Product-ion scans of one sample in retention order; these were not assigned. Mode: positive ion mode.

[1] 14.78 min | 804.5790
{145.049, 5};{147.042, 6};{149.131, 9};{195.139, 8};{239.237, 5};{243.210, 11};{261.220, 54};{262.222, 7};{269.175, 18};{277.212, 7};{313.271, 100};{314.278, 11};{335.258, 60};{351.249, 17};{413.219, 10};{507.400, 83};{508.404, 17};{573.484, 13};{589.478, 5};{591.499, 51};{592.500, 16};{804.582, 9}

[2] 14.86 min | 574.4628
{81.073, 5};{91.052, 4};{109.102, 4};{149.131, 4};{159.114, 4};{245.189, 6};{269.169, 6};{283.119, 4};{297.126, 4};{301.199, 30};{313.272, 33};{481.385, 100};{482.385, 13};{539.428, 46};{540.432, 8}

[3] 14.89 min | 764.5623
{147.044, 77};{165.053, 9};{235.207, 5};{239.234, 17};{309.238, 11};{313.272, 100};{314.271, 13};{327.252, 79};{328.254, 12};{331.284, 31};{332.283, 4};{473.290, 6};{491.290, 5};{565.480, 63};{566.479, 11};{583.486, 6};{711.516, 7};{729.523, 18};{730.516, 5}

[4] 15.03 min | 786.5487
{147.044, 92};{165.054, 6};{215.181, 6};{233.186, 8};{251.199, 5};{307.224, 14};{325.236, 89};{326.241, 13};{337.272, 100};{338.276, 10};{340.355, 57};{441.368, 5};{471.270, 6};{483.306, 6};{489.279, 8};{569.452, 10};{587.464, 91};{588.465, 23};{605.480, 7};{751.512, 27};{752.516, 10};{786.547, 8}

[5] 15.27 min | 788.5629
{95.082, 5};{109.099, 6};{121.103, 6};{135.112, 5};{147.043, 60};{161.135, 6};{217.190, 6};{221.079, 11};{245.220, 6};{263.234, 13};{313.179, 5};{327.250, 8};{337.280, 6};{439.353, 10};{515.442, 19};{589.478, 100};{590.488, 34};{607.486, 11};{735.512, 9};{753.523, 28};{754.529, 10}

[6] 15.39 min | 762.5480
{95.085, 4};{121.102, 4};{133.101, 5};{147.043, 89};{165.054, 8};{215.179, 5};{233.187, 7};{286.179, 6};{307.224, 19};{313.271, 100};{313.319, 5};{314.276, 15};{325.237, 79};{326.244, 5};{459.304, 6};{471.271, 8};{489.279, 6};{545.460, 18};{563.462, 79};{564.464, 20};{727.508, 32};{728.509, 10}

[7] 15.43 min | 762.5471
{95.085, 5};{109.100, 4};{147.044, 90};{148.048, 5};{165.054, 11};{233.188, 5};{251.197, 5};{307.225, 24};{311.256, 9};{313.272, 100};{314.274, 11};{325.236, 86};{326.239, 10};{459.306, 9};{471.276, 6};{489.280, 11};{545.452, 20};{546.457, 5};{563.464, 97};{564.469, 20};{727.510, 45};{728.511, 12}

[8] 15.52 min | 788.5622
{147.044, 63};{165.052, 5};{221.080, 10};{235.207, 5};{263.234, 6};{309.247, 4};{325.236, 4};{327.248, 7};{335.256, 17};{337.274, 9};{339.285, 6};{515.443, 15};{589.479, 100};{590.480, 20};{607.484, 9};{753.526, 16}

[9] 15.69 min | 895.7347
{139.075, 9};{151.075, 34};{177.091, 7};{191.105, 7};{205.122, 9};{289.285, 5};{307.297, 8};{415.354, 100};{416.356, 18};{445.365, 66};{446.369, 15}

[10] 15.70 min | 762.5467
{147.044, 92};{148.048, 6};{165.053, 9};{215.178, 4};{233.188, 6};{307.224, 24};{311.256, 5};{313.272, 100};{314.273, 13};{325.235, 85};{326.239, 7};{459.304, 6};{471.273, 8};{489.284, 9};{545.451, 18};{563.462, 86};{564.468, 18};{727.507, 21};{728.519, 5};{762.541, 9}

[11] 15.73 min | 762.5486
{147.043, 80};{148.046, 5};{165.055, 7};{233.188, 7};{251.199, 5};{307.226, 24};{311.257, 6};{313.272, 100};{314.276, 11};{325.236, 82};{326.239, 11};{459.304, 5};{471.269, 8};{489.282, 10};{545.451, 19};{563.464, 90};{564.466, 19};{727.509, 26};{728.511, 9};{762.541, 9}

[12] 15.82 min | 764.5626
{109.101, 4};{147.043, 67};{221.080, 17};{235.202, 6};{239.235, 29};{253.215, 9};{313.274, 8};{327.251, 4};{491.443, 8};{564.469, 8};{565.480, 89};{565.555, 4};{566.482, 17};{711.521, 5};{729.525, 100};{730.525, 23}

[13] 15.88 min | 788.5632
{147.042, 68};{148.047, 5};{165.053, 7};{307.225, 18};{325.235, 100};{326.240, 9};{339.287, 84};{340.294, 10};{471.269, 7};{489.284, 10};{571.470, 16};{589.477, 78};{590.490, 22};{753.518, 26};{754.522, 6};{788.572, 11}

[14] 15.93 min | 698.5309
{125.094, 12};{181.121, 16};{205.122, 7};{223.131, 100};{224.137, 7};{441.374, 7}

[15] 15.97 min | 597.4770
{192.138, 9};{264.122, 100};{265.122, 5};{282.132, 23};{338.194, 32}

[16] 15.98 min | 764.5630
{147.044, 47};{221.080, 11};{235.203, 6};{239.236, 24};{253.215, 5};{313.272, 14};{327.251, 7};{491.441, 6};{565.480, 100};{566.481, 21};{583.489, 11};{711.515, 7};{729.525, 30};{730.528, 7}

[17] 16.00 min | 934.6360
{219.173, 27};{259.168, 16};{415.172, 42};{471.236, 54};{527.297, 90};{528.300, 17};{563.223, 6};{581.232, 38};{583.361, 17};{619.284, 9};{637.297, 62};{638.298, 15};{639.423, 10};{675.354, 14};{693.357, 68};{694.360, 21};{731.413, 21};{749.423, 100};{750.427, 32};{805.484, 23};{806.496, 7};{934.633, 70}

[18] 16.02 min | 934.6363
{219.174, 11};{415.173, 34};{471.235, 45};{472.238, 8};{527.299, 78};{528.300, 15};{581.236, 35};{582.238, 8};{583.362, 16};{619.286, 10};{637.298, 58};{638.302, 13};{639.421, 15};{675.347, 13};{693.360, 75};{694.363, 22};{731.412, 24};{749.422, 100};{750.425, 34};{805.484, 26};{806.483, 10};{934.635, 70}

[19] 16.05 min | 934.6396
{415.172, 13};{471.235, 21};{472.238, 4};{527.298, 38};{528.304, 8};{581.235, 17};{583.359, 9};{619.286, 4};{637.297, 29};{638.301, 6};{639.422, 8};{675.350, 8};{693.361, 46};{694.363, 14};{731.411, 12};{749.424, 100};{750.427, 21};{805.485, 17};{806.486, 6};{934.636, 58}

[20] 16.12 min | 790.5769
{95.082, 4};{97.103, 4};{119.052, 4};{121.104, 5};{147.044, 47};{165.053, 6};{221.077, 8};{235.204, 5};{265.254, 15};{327.250, 8};{335.254, 6};{339.288, 13};{517.462, 17};{518.463, 4};{591.491, 100};{592.503, 14};{609.506, 12};{755.542, 26};{756.543, 9};{773.550, 5}

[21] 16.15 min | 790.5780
{147.044, 53};{221.079, 11};{235.206, 5};{265.249, 11};{327.249, 5};{339.288, 9};{517.453, 11};{591.494, 100};{592.499, 22};{609.503, 12};{737.537, 5};{755.539, 33};{756.551, 7}

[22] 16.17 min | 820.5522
{109.099, 4};{147.041, 6};{149.132, 4};{163.150, 4};{243.206, 4};{259.203, 7};{261.220, 18};{333.242, 12};{335.257, 100};{336.260, 11};{337.272, 9};{525.295, 5};{595.471, 14};{613.479, 30};{614.484, 7};{820.559, 17}

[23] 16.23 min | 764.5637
{95.086, 4};{147.044, 59};{221.080, 9};{235.206, 6};{239.234, 23};{313.272, 13};{327.251, 6};{491.444, 6};{565.481, 100};{566.484, 21};{583.488, 12};{711.521, 6};{729.524, 16};{730.532, 6};{764.562, 4}

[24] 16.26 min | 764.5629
{147.044, 46};{221.079, 8};{235.206, 5};{239.236, 19};{253.215, 4};{313.273, 10};{327.252, 5};{491.441, 5};{565.481, 100};{566.483, 22};{583.489, 15};{711.516, 10};{729.525, 18};{730.527, 6}

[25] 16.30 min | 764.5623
{147.043, 56};{221.079, 9};{235.206, 7};{239.236, 21};{253.218, 5};{313.273, 12};{327.249, 6};{335.256, 14};{336.262, 14};{491.443, 5};{565.479, 100};{566.484, 21};{583.490, 14};{614.482, 6};{711.522, 5};{729.526, 16}

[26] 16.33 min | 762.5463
{121.102, 4};{149.133, 5};{243.215, 5};{259.203, 8};{261.222, 12};{333.243, 7};{335.257, 100};{336.261, 11};{337.271, 11};{595.467, 10};{613.478, 26};{614.477, 8};{762.546, 10}

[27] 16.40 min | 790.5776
{147.044, 50};{221.081, 10};{235.204, 5};{265.252, 9};{327.247, 7};{335.255, 7};{339.288, 9};{517.458, 9};{591.497, 100};{592.500, 22};{609.500, 16};{737.527, 8};{755.546, 23};{756.558, 5}

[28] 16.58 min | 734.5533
{159.116, 6};{171.137, 100};{172.141, 5};{225.181, 6};{231.161, 5};{261.220, 8};{267.193, 5};{269.173, 55};{270.176, 5};{273.187, 8};{433.330, 9};{439.301, 14};{547.400, 15};{601.450, 7}

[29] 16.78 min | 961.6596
{91.038, 5};{109.101, 5};{145.048, 5};{163.060, 14};{243.209, 6};{261.220, 42};{262.223, 13};{335.257, 92};{336.260, 38};{341.304, 100};{342.308, 43};{601.519, 21};{602.521, 24};{619.528, 37};{620.531, 40};{621.531, 6}

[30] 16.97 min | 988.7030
{81.070, 54};{91.054, 48};{93.070, 75};{95.086, 79};{105.069, 47};{107.086, 71};{109.101, 68};{119.086, 81};{121.100, 73};{131.085, 66};{133.100, 65};{135.116, 50};{145.102, 68};{147.116, 45};{149.132, 43};{159.117, 47};{161.133, 46};{259.205, 71};{275.199, 55};{337.273, 48};{491.366, 43};{988.709, 100}

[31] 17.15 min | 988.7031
{81.070, 96};{91.054, 59};{93.071, 100};{95.085, 89};{105.070, 73};{107.085, 83};{109.101, 79};{119.085, 97};{121.101, 84};{133.102, 81};{135.118, 86};{145.100, 69};{147.119, 92};{171.115, 54};{257.190, 66};{259.206, 87};{261.221, 73};{275.205, 68};{335.260, 64};{337.274, 59};{595.465, 56};{988.701, 69}

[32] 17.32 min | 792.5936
{147.044, 62};{221.080, 10};{235.202, 8};{267.267, 21};{327.254, 7};{341.305, 10};{519.477, 4};{593.511, 100};{594.512, 19};{611.520, 20};{739.554, 7};{757.557, 18};{775.576, 4};{792.599, 7}

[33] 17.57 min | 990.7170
{81.070, 50};{93.068, 76};{95.087, 83};{107.084, 46};{109.065, 45};{109.101, 82};{119.085, 97};{121.101, 71};{131.084, 52};{133.102, 100};{135.118, 81};{137.096, 56};{145.100, 54};{147.115, 74};{159.117, 77};{171.115, 54};{259.203, 88};{273.184, 49};{275.197, 76};{337.270, 49};{339.285, 50};{990.726, 83}

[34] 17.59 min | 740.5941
{95.089, 4};{133.102, 5};{135.116, 4};{147.120, 5};{163.145, 4};{175.110, 8};{193.125, 7};{241.200, 5};{259.207, 5};{290.138, 4};{291.230, 100};{292.234, 11};{308.148, 90};{309.153, 24};{326.156, 24};{327.163, 6};{438.284, 24};{439.286, 12};{550.410, 9};{551.415, 13};{740.592, 5}

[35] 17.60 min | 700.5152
{88.076, 37};{225.150, 5};{267.174, 10};{277.159, 6};{295.168, 21};{313.179, 100};{314.182, 14}

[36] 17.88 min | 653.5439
{192.138, 11};{264.123, 100};{265.126, 10};{282.132, 64};{283.136, 5};{339.286, 6};{394.257, 14};{601.514, 5}

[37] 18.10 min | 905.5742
{105.074, 1};{117.093, 1};{147.119, 1};{157.106, 1};{173.130, 1};{175.116, 1};{215.146, 1};{217.115, 1};{233.151, 1};{248.172, 1};{257.191, 1};{267.158, 2};{567.259, 4};{626.285, 2};{627.285, 13};{628.288, 3};{905.576, 100}

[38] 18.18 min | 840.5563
{105.033, 8};{121.100, 6};{209.132, 9};{265.194, 60};{266.198, 7};{283.205, 34};{325.216, 100};{326.218, 12};{343.223, 7};{387.232, 8};{447.248, 4}

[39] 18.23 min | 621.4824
{153.092, 11};{195.101, 100};{196.105, 6};{213.111, 19}

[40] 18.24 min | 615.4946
{81.068, 13};{97.102, 13};{107.088, 17};{109.101, 12};{119.084, 11};{121.099, 13};{137.130, 17};{147.118, 17};{149.129, 20};{161.135, 16};{163.113, 26};{175.145, 16};{239.234, 11};{261.215, 14};{313.271, 11};{333.234, 18};{335.254, 16};{337.270, 18};{339.286, 13};{395.364, 25};{597.485, 17};{615.492, 100}

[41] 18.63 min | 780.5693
{184.074, 25};{261.221, 5};{267.176, 8};{285.183, 4};{295.169, 24};{313.180, 100};{314.181, 7};{489.357, 4};{780.558, 8}

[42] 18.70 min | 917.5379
{474.205, 2};{501.208, 1};{506.237, 1};{519.199, 1};{529.221, 1};{533.219, 2};{534.230, 6};{535.231, 1};{547.229, 1};{561.270, 1};{562.260, 1};{589.250, 5};{590.245, 2};{607.254, 1};{619.241, 1};{620.260, 15};{621.258, 3};{649.271, 2};{899.521, 1};{900.537, 1};{900.592, 1};{917.544, 100}

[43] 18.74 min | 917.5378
{474.206, 1};{506.231, 1};{529.224, 1};{533.216, 1};{534.226, 9};{535.233, 1};{561.252, 1};{562.262, 1};{589.243, 6};{590.246, 1};{606.258, 1};{607.255, 1};{619.255, 1};{620.264, 13};{621.265, 2};{649.268, 1};{650.274, 1};{899.525, 2};{900.525, 1};{900.584, 1};{917.543, 100}

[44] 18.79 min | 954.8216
{109.101, 5};{137.132, 7};{191.179, 18};{205.195, 6};{219.211, 20};{259.241, 5};{409.383, 100};{410.385, 20};{469.403, 33};{470.406, 7};{486.428, 11}

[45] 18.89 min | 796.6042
{121.101, 10};{135.117, 4};{139.111, 4};{241.144, 6};{243.211, 6};{259.205, 6};{261.221, 21};{499.340, 5};{501.356, 100};{502.358, 21};{595.473, 14};{761.575, 6};{779.573, 11}

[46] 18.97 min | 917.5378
{259.210, 8};{529.236, 4};{589.245, 97};{589.321, 4};{590.251, 18};{639.267, 4};{675.283, 14};{676.294, 4};{864.693, 4};{883.534, 6};{917.545, 100}

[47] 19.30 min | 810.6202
{135.116, 8};{169.126, 5};{255.155, 4};{259.206, 5};{261.221, 15};{515.372, 100};{515.449, 4};{516.373, 13};{595.474, 22};{793.587, 8};{810.620, 10}

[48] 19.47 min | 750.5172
{88.076, 100};{607.397, 8};{663.459, 37};{664.462, 11};{750.527, 54}

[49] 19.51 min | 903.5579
{117.092, 1};{515.240, 2};{575.262, 25};{576.265, 4};{593.266, 2};{635.278, 1};{660.290, 4};{661.297, 14};{662.311, 5};{885.548, 4};{886.550, 2};{903.561, 100}

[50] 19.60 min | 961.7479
{81.070, 94};{91.054, 46};{93.071, 77};{95.086, 94};{107.086, 63};{109.101, 100};{119.085, 49};{121.101, 74};{133.101, 54};{135.116, 57};{145.102, 49};{147.117, 62};{149.132, 47};{159.117, 56};{259.204, 95};{261.221, 55};{275.199, 95};{277.214, 56};{337.272, 49};{339.285, 49};{599.502, 76};{961.752, 85}

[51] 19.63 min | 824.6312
{149.133, 7};{195.135, 6};{261.222, 14};{529.387, 100};{529.464, 4};{530.397, 18};{595.472, 30};{596.467, 7};{789.606, 4};{807.608, 9};{824.637, 16}

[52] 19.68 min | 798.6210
{121.102, 6};{241.144, 4};{261.221, 15};{263.238, 5};{501.356, 88};{502.357, 17};{503.372, 100};{504.375, 17};{597.490, 20};{598.489, 5};{763.588, 7};{781.593, 16};{782.587, 5};{798.623, 8}

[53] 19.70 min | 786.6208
{109.102, 10};{121.101, 4};{155.106, 7};{173.118, 5};{229.141, 6};{261.219, 17};{263.238, 5};{489.357, 91};{490.360, 18};{491.373, 100};{492.373, 17};{597.487, 45};{598.491, 11};{769.595, 15};{786.621, 60}

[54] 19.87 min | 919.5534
{261.222, 3};{275.201, 4};{531.233, 3};{573.485, 3};{574.481, 3};{591.258, 64};{592.260, 17};{609.458, 3};{677.294, 14};{919.556, 100}

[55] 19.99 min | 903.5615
{460.219, 2};{487.214, 1};{492.253, 1};{505.220, 1};{515.237, 1};{519.245, 2};{520.244, 10};{521.246, 2};{547.263, 1};{548.276, 2};{549.279, 1};{575.269, 5};{576.278, 1};{593.279, 1};{605.277, 1};{606.281, 16};{607.290, 3};{635.277, 1};{886.577, 1};{903.564, 100}

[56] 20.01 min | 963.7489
{91.054, 47};{93.068, 85};{107.084, 54};{109.099, 83};{119.082, 59};{135.078, 43};{135.113, 40};{147.116, 43};{261.219, 100};{263.231, 46};{264.242, 42};{265.247, 40};{337.274, 47};{339.280, 52};{490.361, 40};{491.357, 40};{532.410, 44};{598.480, 49};{613.480, 54};{614.475, 53};{878.721, 51};{963.754, 88}

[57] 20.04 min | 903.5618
{460.228, 1};{492.248, 2};{515.238, 1};{519.232, 3};{520.242, 9};{521.242, 1};{547.269, 1};{548.276, 2};{575.260, 4};{576.268, 1};{593.276, 2};{605.268, 1};{606.281, 14};{606.349, 1};{607.287, 3};{635.285, 1};{886.557, 1};{903.559, 100}

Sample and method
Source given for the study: eudicotyledons
Mass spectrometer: Maxis II q-TOF
Preparation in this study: Plant extracts analysed on a Maxis II q-TOF with MS2 acquisition; solvent blanks and pooled QC injections interspersed.
Project: Various plant parts
